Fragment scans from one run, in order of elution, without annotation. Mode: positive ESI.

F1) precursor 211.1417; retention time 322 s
81.0410 = 47
81.0621 = 65
86.0889 = 112
98.0568 = 68
123.0925 = 62
129.0977 = 68
138.1208 = 114
153.0578 = 42
154.0692 = 60
183.1452 = 104
185.1590 = 65
211.1421 = 1000

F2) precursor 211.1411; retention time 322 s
86.0894 = 185
98.0521 = 93
112.0183 = 89
114.0859 = 107
130.9988 = 56
154.1170 = 56
156.1043 = 79
164.9627 = 51
165.0271 = 68
183.1425 = 54
186.1247 = 51
188.0376 = 86
206.0362 = 33
211.1414 = 1000

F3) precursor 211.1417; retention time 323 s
84.0726 = 71
98.0519 = 116
99.0541 = 134
127.0760 = 74
138.1246 = 92
140.1398 = 63
143.9932 = 45
144.0497 = 129
154.0575 = 50
154.0750 = 45
155.1542 = 61
177.0072 = 61
183.1490 = 105
211.1417 = 1000

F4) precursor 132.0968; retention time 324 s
86.0890 = 1000
88.0304 = 108
92.8959 = 52
97.0081 = 111
115.9617 = 117
132.0949 = 374

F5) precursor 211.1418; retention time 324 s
84.0741 = 75
86.0911 = 244
114.0826 = 97
127.0015 = 48
138.1235 = 53
149.9357 = 41
154.0691 = 58
163.9842 = 48
183.1486 = 111
211.1413 = 1000

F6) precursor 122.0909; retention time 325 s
79.0446 = 42
98.0251 = 79
105.0634 = 1000
105.1313 = 86
106.0694 = 106
122.0919 = 356

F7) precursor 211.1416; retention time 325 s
84.9505 = 27
86.0895 = 150
87.0935 = 56
88.9444 = 33
98.0625 = 47
114.0806 = 72
120.0762 = 42
138.1226 = 152
140.1302 = 31
141.0603 = 63
154.0693 = 53
160.0228 = 36
160.0962 = 40
164.1145 = 76
183.1452 = 85
189.9502 = 45
190.9590 = 43
211.1409 = 1000

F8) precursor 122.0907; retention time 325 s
77.0319 = 49
100.0266 = 72
103.0484 = 99
105.0632 = 1000
122.0938 = 280

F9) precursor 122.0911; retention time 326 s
79.0459 = 138
105.0639 = 1000
106.0640 = 196
122.0902 = 305

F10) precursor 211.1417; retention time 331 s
86.0914 = 79
98.0537 = 110
127.0832 = 25
138.1208 = 59
139.0555 = 40
142.1168 = 34
153.0608 = 51
154.0673 = 102
155.0616 = 55
155.1490 = 38
158.0211 = 53
176.0962 = 51
182.1123 = 55
211.1422 = 1000

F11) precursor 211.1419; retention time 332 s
81.0248 = 51
86.0929 = 61
87.0856 = 42
98.0523 = 115
114.0851 = 71
138.1262 = 85
150.0597 = 43
154.0702 = 52
155.0708 = 23
156.1598 = 27
156.9178 = 39
169.0985 = 72
174.9767 = 36
183.0181 = 35
183.1441 = 147
189.0387 = 27
211.1421 = 1000

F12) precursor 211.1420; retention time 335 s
86.0856 = 50
98.0535 = 50
114.0846 = 171
124.0906 = 28
125.0585 = 40
125.9786 = 28
135.0039 = 28
138.1236 = 58
139.0027 = 28
154.0713 = 31
155.0770 = 26
161.0968 = 27
161.9944 = 46
165.0063 = 30
166.1182 = 30
168.1424 = 17
175.0283 = 33
183.0185 = 23
183.1418 = 32
195.0083 = 24
196.0051 = 32
211.1421 = 1000

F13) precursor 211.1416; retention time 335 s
85.0201 = 28
86.0906 = 142
87.0941 = 38
96.0749 = 28
98.0512 = 109
114.0847 = 68
138.1241 = 36
151.0798 = 53
154.0675 = 45
159.9912 = 38
169.0757 = 36
173.0018 = 33
183.1476 = 40
211.1425 = 1000

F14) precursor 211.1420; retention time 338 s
86.0896 = 117
86.9494 = 24
98.0381 = 41
98.0590 = 37
114.0884 = 61
115.9476 = 38
138.1136 = 40
141.0998 = 56
154.0668 = 46
155.1482 = 21
170.0137 = 43
183.1470 = 38
185.1591 = 37
196.1217 = 36
211.1419 = 1000

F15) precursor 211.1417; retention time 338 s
81.0374 = 37
86.0870 = 128
98.0508 = 74
138.1225 = 31
154.0684 = 66
156.1498 = 42
168.8593 = 25
183.1421 = 65
186.9620 = 23
190.0303 = 17
193.1049 = 38
196.0079 = 31
211.1420 = 1000

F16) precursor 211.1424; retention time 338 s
86.0890 = 449
154.0689 = 64
183.1469 = 147
197.1299 = 35
211.1403 = 1000

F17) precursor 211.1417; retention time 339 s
86.0898 = 164
98.0527 = 64
113.0252 = 28
137.0687 = 27
154.0703 = 46
155.1475 = 18
156.1329 = 19
172.9837 = 25
183.1140 = 19
183.1441 = 74
190.1137 = 15
194.1178 = 21
211.1426 = 1000

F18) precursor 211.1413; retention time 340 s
86.0896 = 208
98.0523 = 35
104.9637 = 21
138.1172 = 20
138.1288 = 29
150.1238 = 18
154.0681 = 56
164.1053 = 31
168.0669 = 23
168.1334 = 23
168.9559 = 46
182.1532 = 48
183.1409 = 16
187.1122 = 38
193.1325 = 34
209.1235 = 35
211.1421 = 1000

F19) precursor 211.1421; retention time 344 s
84.0071 = 43
86.0891 = 223
98.0513 = 36
113.0660 = 16
114.0857 = 51
119.0758 = 28
126.9623 = 12
154.0707 = 38
169.0216 = 31
174.9012 = 13
182.1147 = 28
183.1446 = 24
184.1561 = 28
186.9843 = 39
189.0076 = 19
189.0356 = 21
211.1409 = 1000

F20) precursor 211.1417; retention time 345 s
86.0898 = 154
98.0533 = 98
100.0686 = 32
101.0555 = 37
114.0871 = 112
115.0849 = 68
153.1105 = 54
155.0823 = 49
156.1392 = 46
183.1459 = 100
211.1411 = 1000

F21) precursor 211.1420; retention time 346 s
85.9056 = 47
86.0509 = 58
86.0891 = 70
87.0948 = 70
97.0543 = 49
98.9152 = 42
114.0885 = 107
125.0647 = 37
138.1092 = 91
154.0670 = 230
183.1454 = 37
189.0777 = 40
193.1287 = 56
211.1452 = 1000

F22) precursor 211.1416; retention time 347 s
86.0896 = 176
114.0829 = 112
132.8852 = 85
139.1293 = 68
140.1308 = 108
150.0529 = 68
154.0734 = 153
166.0958 = 78
184.9955 = 81
194.0277 = 125
211.1423 = 1000

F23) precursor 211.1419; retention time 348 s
84.9540 = 35
85.0238 = 38
86.0873 = 133
87.0856 = 36
97.0952 = 34
114.0846 = 38
123.1107 = 29
154.0674 = 52
204.0578 = 47
209.1312 = 40
211.1424 = 1000

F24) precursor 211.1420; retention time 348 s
86.0886 = 123
96.0347 = 43
96.0698 = 39
98.0533 = 52
130.9284 = 76
137.0705 = 37
138.1245 = 52
141.0494 = 43
143.9890 = 52
151.0347 = 65
153.0556 = 48
154.0696 = 48
171.0229 = 67
183.1393 = 87
188.1313 = 56
202.8889 = 35
211.1430 = 1000

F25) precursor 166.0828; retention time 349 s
82.9386 = 28
84.9500 = 38
97.9846 = 27
102.9630 = 100
103.0475 = 41
108.0439 = 27
120.0742 = 1000
121.0736 = 75
122.0111 = 27
124.0844 = 47
125.9789 = 28
131.0461 = 64
132.9966 = 44
143.9921 = 24
145.0071 = 17
166.0860 = 279

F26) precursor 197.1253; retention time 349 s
84.0762 = 76
120.0723 = 76
141.1369 = 76
154.0693 = 284
169.1285 = 91
172.9746 = 60
181.0675 = 101
197.1262 = 1000

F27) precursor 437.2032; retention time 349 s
136.0718 = 184
147.0750 = 54
152.0488 = 62
152.0783 = 94
165.0704 = 64
184.1487 = 47
184.8838 = 58
203.1017 = 1000
204.1070 = 135
207.1091 = 111
211.1399 = 51
229.1595 = 64
232.9796 = 54
241.1551 = 56
269.0918 = 49
333.1642 = 62
356.1104 = 47
363.0854 = 58
372.9870 = 51
413.2033 = 66
413.9990 = 54
435.2018 = 64

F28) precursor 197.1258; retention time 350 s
98.0495 = 94
103.0468 = 200
115.9473 = 83
120.0739 = 129
124.1081 = 197
133.9660 = 46
137.0518 = 63
140.9529 = 71
145.0684 = 89
152.0602 = 100
154.0677 = 63
169.0233 = 63
197.1246 = 1000

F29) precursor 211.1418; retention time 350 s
86.0934 = 139
114.0850 = 72
129.0562 = 46
136.0753 = 42
138.1264 = 47
150.0753 = 49
154.0664 = 118
155.1556 = 36
168.9705 = 38
183.1261 = 36
211.1402 = 1000

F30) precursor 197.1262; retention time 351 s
119.9284 = 85
120.0769 = 382
121.0723 = 101
124.1058 = 160
124.1241 = 82
140.1046 = 111
145.9198 = 52
146.0300 = 108
149.9620 = 121
150.0056 = 78
153.0636 = 101
154.0651 = 56
169.1300 = 108
182.0833 = 78
197.1235 = 1000

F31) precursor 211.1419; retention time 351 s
86.0900 = 50
99.0619 = 68
114.0850 = 50
138.1246 = 166
151.1052 = 52
167.0217 = 25
168.0671 = 34
174.9926 = 61
183.1527 = 118
185.0325 = 50
185.1746 = 41
207.0211 = 61
211.1416 = 1000

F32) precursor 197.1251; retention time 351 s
98.0530 = 48
110.0633 = 72
111.9177 = 28
116.0657 = 57
120.0742 = 219
123.0813 = 46
124.0959 = 57
130.0814 = 92
141.0987 = 48
174.9671 = 55
176.0194 = 48
197.1246 = 1000

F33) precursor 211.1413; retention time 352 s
86.0895 = 128
98.0536 = 240
111.0557 = 70
138.1237 = 167
142.1107 = 76
154.0736 = 125
162.0787 = 70
165.1010 = 88
168.1318 = 73
211.1432 = 1000

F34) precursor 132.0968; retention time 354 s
85.0465 = 135
86.0893 = 1000
87.0936 = 184
93.0127 = 143
97.0031 = 86
98.9737 = 128
101.0005 = 79
109.0152 = 102
116.9669 = 60
132.0969 = 109

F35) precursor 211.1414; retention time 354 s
86.0895 = 167
98.0539 = 110
137.0280 = 57
154.0730 = 40
184.1448 = 80
186.9729 = 34
188.1232 = 51
205.1253 = 32
211.1411 = 1000

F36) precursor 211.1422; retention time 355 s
85.0944 = 36
86.0854 = 89
96.0616 = 72
98.0565 = 89
136.9718 = 47
138.1258 = 121
140.0850 = 68
154.0649 = 130
194.0838 = 38
194.1172 = 49
201.0415 = 42
211.1412 = 1000

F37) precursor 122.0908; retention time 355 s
95.0342 = 44
105.0632 = 1000
106.0686 = 74
122.0893 = 340

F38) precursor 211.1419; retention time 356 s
86.0890 = 134
90.9725 = 101
98.0565 = 74
99.9682 = 128
139.0476 = 57
139.0941 = 87
154.0679 = 208
183.1466 = 101
197.0417 = 67
211.1405 = 1000

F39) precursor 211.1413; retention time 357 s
82.9410 = 88
86.0887 = 73
99.0728 = 66
100.0731 = 57
130.9335 = 94
138.1247 = 245
140.0268 = 48
184.1475 = 97
193.1168 = 106
194.1145 = 60
206.9816 = 76
211.1417 = 1000

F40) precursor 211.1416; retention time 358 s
80.9442 = 43
86.0904 = 69
98.0524 = 100
114.0844 = 30
122.0772 = 28
139.1249 = 39
154.0751 = 26
169.0913 = 35
183.1452 = 91
211.1413 = 1000

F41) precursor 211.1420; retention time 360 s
86.0889 = 148
98.0546 = 33
114.0860 = 89
125.9758 = 51
138.1259 = 32
139.0776 = 24
146.0088 = 44
154.0642 = 28
155.1452 = 16
166.0747 = 39
167.0647 = 24
169.0966 = 15
183.1438 = 85
183.9880 = 38
211.1430 = 1000

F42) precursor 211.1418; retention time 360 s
86.0891 = 115
98.0537 = 38
125.0522 = 28
138.1264 = 54
139.1297 = 38
143.1131 = 37
153.0601 = 40
154.0521 = 18
154.0620 = 22
155.0772 = 26
183.1488 = 116
184.1499 = 26
184.9507 = 38
192.1201 = 30
195.1147 = 18
200.0424 = 41
201.1367 = 25
211.1413 = 1000

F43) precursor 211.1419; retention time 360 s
86.0899 = 240
87.0942 = 29
98.0549 = 46
138.1250 = 27
154.0695 = 75
183.1363 = 59
185.1041 = 45
187.0068 = 17
194.1167 = 24
195.1079 = 25
211.1411 = 1000

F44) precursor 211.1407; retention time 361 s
86.0889 = 178
95.0424 = 26
97.0560 = 30
98.0475 = 71
116.0619 = 30
137.0726 = 38
138.1204 = 28
139.1247 = 38
154.0634 = 29
155.0714 = 24
183.1460 = 175
205.0737 = 42
211.1424 = 1000

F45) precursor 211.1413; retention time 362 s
86.0882 = 80
98.0527 = 66
109.1013 = 42
151.0368 = 36
151.9671 = 39
154.0719 = 133
155.1500 = 36
156.0754 = 32
175.1178 = 28
211.1414 = 1000

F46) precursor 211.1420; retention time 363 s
86.0892 = 150
93.0607 = 46
98.0573 = 58
114.0341 = 46
150.9487 = 24
153.0536 = 39
154.0684 = 55
156.9874 = 26
165.0407 = 43
166.1226 = 60
167.8589 = 34
168.0965 = 41
183.1458 = 181
188.0033 = 49
200.1190 = 36
211.1421 = 1000

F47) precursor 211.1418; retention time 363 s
86.0887 = 179
98.0511 = 174
138.1259 = 68
150.1255 = 41
154.0690 = 76
167.0558 = 97
183.1478 = 253
193.9618 = 59
211.1437 = 1000

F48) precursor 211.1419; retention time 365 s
84.0331 = 21
84.9563 = 17
86.0890 = 72
98.0532 = 103
119.0530 = 27
137.0849 = 34
140.1325 = 28
154.0695 = 32
161.9889 = 26
164.0810 = 32
203.9211 = 28
211.1424 = 1000

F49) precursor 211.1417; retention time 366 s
86.0869 = 166
98.0549 = 61
107.0897 = 59
123.0916 = 45
124.0742 = 30
129.0543 = 45
130.9606 = 53
149.0067 = 63
154.0719 = 172
156.0758 = 36
165.0570 = 61
168.1437 = 45
170.9940 = 34
176.0141 = 97
183.1415 = 91
185.1625 = 49
188.9492 = 47
209.0505 = 41
211.1407 = 1000

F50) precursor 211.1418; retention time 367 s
86.0857 = 223
87.0925 = 47
98.0564 = 129
109.0321 = 75
114.0851 = 54
154.0680 = 145
155.1502 = 77
183.1558 = 47
186.9866 = 44
195.1160 = 30
211.1439 = 1000

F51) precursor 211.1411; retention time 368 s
86.0890 = 129
98.0568 = 45
114.0854 = 58
129.0951 = 51
138.0849 = 49
138.1216 = 33
143.9925 = 47
154.0782 = 65
155.9718 = 71
179.0200 = 69
183.1445 = 114
211.1426 = 1000

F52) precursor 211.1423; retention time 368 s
86.0888 = 310
98.0555 = 180
114.0858 = 58
140.1409 = 88
153.0595 = 32
154.0487 = 56
154.0727 = 88
188.0978 = 48
211.1401 = 1000

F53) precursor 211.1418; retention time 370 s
86.0899 = 173
97.0956 = 63
119.0548 = 43
132.1059 = 56
138.1138 = 43
154.0774 = 45
155.1598 = 33
183.1414 = 42
211.1411 = 1000

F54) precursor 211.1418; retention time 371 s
86.0752 = 55
86.0898 = 269
86.9515 = 86
93.9480 = 40
98.0527 = 121
114.0882 = 62
126.0731 = 55
154.0689 = 67
183.1745 = 76
195.2117 = 69
211.1414 = 1000

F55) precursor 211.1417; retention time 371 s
86.0896 = 112
95.0791 = 39
97.0947 = 32
98.0592 = 81
101.9441 = 31
158.9057 = 35
165.1002 = 25
169.0030 = 27
183.0565 = 22
183.1479 = 35
211.1425 = 1000

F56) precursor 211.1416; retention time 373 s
86.0888 = 145
98.0524 = 122
114.0488 = 37
149.1274 = 54
151.0336 = 60
151.0697 = 74
155.0757 = 37
155.1510 = 122
183.1486 = 114
189.0621 = 103
194.1129 = 63
211.1421 = 1000

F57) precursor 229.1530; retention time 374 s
83.0740 = 39
84.0738 = 125
97.0963 = 61
112.0227 = 139
119.9675 = 75
143.9682 = 68
147.0292 = 75
171.9811 = 150
182.0923 = 68
183.1066 = 71
183.1446 = 82
190.1355 = 75
204.9920 = 61
229.1517 = 1000

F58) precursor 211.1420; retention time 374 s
82.0262 = 52
86.0897 = 187
97.9609 = 68
98.0486 = 46
98.0829 = 52
98.1141 = 37
114.0868 = 46
154.0706 = 123
155.1424 = 68
169.0683 = 49
184.1420 = 71
211.1409 = 1000

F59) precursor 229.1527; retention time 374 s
76.9235 = 51
84.0367 = 57
97.0956 = 75
99.0873 = 81
109.0038 = 39
110.0903 = 72
125.0618 = 54
134.9566 = 84
155.9717 = 51
165.9582 = 54
166.0695 = 78
169.0931 = 84
178.1307 = 57
179.1298 = 183
181.0916 = 123
181.9682 = 66
183.1449 = 102
184.9373 = 84
191.9185 = 54
213.1378 = 84
214.0857 = 54
229.1525 = 1000

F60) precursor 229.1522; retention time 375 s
84.9537 = 70
119.0425 = 50
119.9704 = 56
141.1037 = 95
147.0371 = 62
149.9385 = 104
164.9668 = 53
169.0892 = 62
181.0883 = 92
181.9691 = 56
183.1140 = 78
184.1427 = 90
211.1123 = 73
211.1363 = 73
215.0454 = 73
225.0146 = 73
229.1538 = 1000

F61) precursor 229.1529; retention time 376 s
84.0352 = 53
113.0626 = 60
116.0670 = 34
116.9583 = 41
117.0164 = 64
120.0752 = 43
151.1074 = 26
164.1659 = 34
172.9441 = 49
175.0310 = 38
175.1000 = 36
181.0903 = 101
181.1107 = 60
187.9948 = 47
193.1201 = 30
197.1263 = 32
211.1397 = 51
229.1536 = 1000

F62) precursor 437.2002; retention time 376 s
110.0666 = 75
129.0965 = 146
133.0785 = 100
136.0700 = 608
137.0571 = 96
173.0165 = 88
185.0910 = 117
203.1024 = 1000
204.1046 = 271
207.0175 = 71
207.1138 = 363
226.1030 = 79
230.8801 = 79
231.0927 = 96
251.1328 = 142
277.9955 = 79
324.2192 = 88
333.1242 = 104
366.1749 = 117
367.0174 = 121
389.0424 = 108
419.3799 = 96

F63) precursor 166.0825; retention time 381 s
84.9537 = 106
103.0484 = 52
120.0519 = 32
120.0749 = 1000
121.0822 = 54
150.0592 = 38
166.0849 = 172

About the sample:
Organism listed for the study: Homo sapiens
Instrument: maXis
Preparation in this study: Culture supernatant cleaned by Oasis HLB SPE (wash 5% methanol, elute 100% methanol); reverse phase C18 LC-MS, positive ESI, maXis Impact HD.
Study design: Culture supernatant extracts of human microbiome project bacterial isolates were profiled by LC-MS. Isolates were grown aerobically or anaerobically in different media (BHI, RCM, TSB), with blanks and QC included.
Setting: aerobic
Extract: SPE, 100% methanol elution
Material: culture supernatant
Strain: Rhodococcus erythropolis SK121
Method: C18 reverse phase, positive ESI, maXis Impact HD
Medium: tryptic soy broth
Study: HMP cultures full set
Keywords: bacteria, cultures, gut
MassIVE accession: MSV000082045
